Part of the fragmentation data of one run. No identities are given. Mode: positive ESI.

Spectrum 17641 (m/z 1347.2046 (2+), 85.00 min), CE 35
over 70%: m/z 1965.025
30 to 70%: m/z 1973.283 1975.865 1978.390 1997.749
10 to 30%: m/z 1927.821 1935.966 1962.832 1973.943
up to 10%: m/z 1851.014 1859.436 1908.986 1934.802 1939.025 1942.666 1944.067 1950.211 1951.017 1956.837 1967.881 1982.388 1996.294

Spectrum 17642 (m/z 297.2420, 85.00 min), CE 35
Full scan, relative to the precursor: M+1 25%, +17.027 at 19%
over 70%: m/z 279.194
up to 10%: m/z 152.884 183.107 197.048 203.142 225.099 227.257 237.143 239.223 261.218 288.144

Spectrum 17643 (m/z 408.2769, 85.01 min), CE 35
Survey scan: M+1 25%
over 70%: m/z 390.322
30 to 70%: m/z 323.320 341.423 391.114 399.791
10 to 30%: m/z 211.007 265.246 266.068 271.115 337.322 349.173 355.152 358.907 372.453
up to 10%: m/z 142.950 178.988 228.167 301.353 356.658 366.134 374.434 376.223

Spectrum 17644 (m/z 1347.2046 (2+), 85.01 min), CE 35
over 70%: m/z 1942.111 1946.072 1965.557 1980.498
30 to 70%: m/z 1966.539 1995.113
10 to 30%: m/z 1958.912 1968.837 1976.187 1989.500 1990.829 1998.487
up to 10%: m/z 1871.926 1882.682 1893.977 1938.571 1943.464 1957.048 1962.906 1969.892 1979.764 1981.257

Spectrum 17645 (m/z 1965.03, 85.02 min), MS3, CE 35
over 70%: m/z 1847.816 1938.906 1949.138
30 to 70%: m/z 1829.350 1843.132 1911.455 1916.941 1925.635 1950.092
10 to 30%: m/z 1834.626 1872.290 1883.000 1892.068 1913.947 1929.577 1930.436 1941.455 1944.431 1947.045 1954.314
up to 10%: m/z 1874.402 1950.723

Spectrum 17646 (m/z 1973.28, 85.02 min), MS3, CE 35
over 70%: m/z 1965.821
10 to 30%: m/z 1874.758 1945.619 1950.448
up to 10%: m/z 1679.763 1787.563 1870.397 1893.674 1896.710 1913.332 1916.378 1917.651 1924.422 1943.630 1944.682 1952.146 1954.374 1956.674 1960.985

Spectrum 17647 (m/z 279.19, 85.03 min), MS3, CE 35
over 70%: m/z 169.213 243.325 261.250
30 to 70%: m/z 151.124 163.092 214.948 251.026
10 to 30%: m/z 78.540 81.002 108.917 123.186 129.035 143.052 154.171 161.484 179.177 183.230 197.024 203.115 221.344 232.898 237.387

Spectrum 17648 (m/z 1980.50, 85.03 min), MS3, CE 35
over 70%: m/z 1970.304
30 to 70%: m/z 1896.152 1951.595
10 to 30%: m/z 1768.013 1788.170 1814.510 1846.289 1919.012 1943.939 1958.828 1960.319 1975.022 1975.979 1976.942
up to 10%: m/z 1873.493 1902.042 1932.210 1945.887 1949.284 1952.523 1968.342 1973.465

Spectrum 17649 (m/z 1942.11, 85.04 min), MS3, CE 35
over 70%: m/z 1926.448
30 to 70%: m/z 1836.240 1872.521 1907.815 1917.660
10 to 30%: m/z 1848.926 1854.786 1868.979 1871.652 1892.441 1901.280 1903.119 1906.229 1908.673 1910.069 1911.252 1916.278 1922.592 1927.537 1934.917
up to 10%: m/z 1894.593 1940.047

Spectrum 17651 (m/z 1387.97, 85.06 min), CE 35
over 70%: m/z 1258.200
10 to 30%: m/z 543.491

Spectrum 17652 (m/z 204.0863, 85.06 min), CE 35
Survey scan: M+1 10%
over 70%: m/z 113.925 168.000
30 to 70%: m/z 137.992 186.083
10 to 30%: m/z 95.882 125.981 143.970 150.067 156.002
up to 10%: m/z 97.000 161.990

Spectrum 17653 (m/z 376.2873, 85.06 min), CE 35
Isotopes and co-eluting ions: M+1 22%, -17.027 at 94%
over 70%: m/z 341.243
30 to 70%: m/z 357.890
10 to 30%: m/z 290.858 327.131 359.165
up to 10%: m/z 217.046 234.939 251.237 265.716 273.064 322.729 330.351

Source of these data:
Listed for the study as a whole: food metagenome, blank sample
MS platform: LTQ-FT (Thermo Fisher Scientific)
This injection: organism: food metagenome; food: Honey
Study: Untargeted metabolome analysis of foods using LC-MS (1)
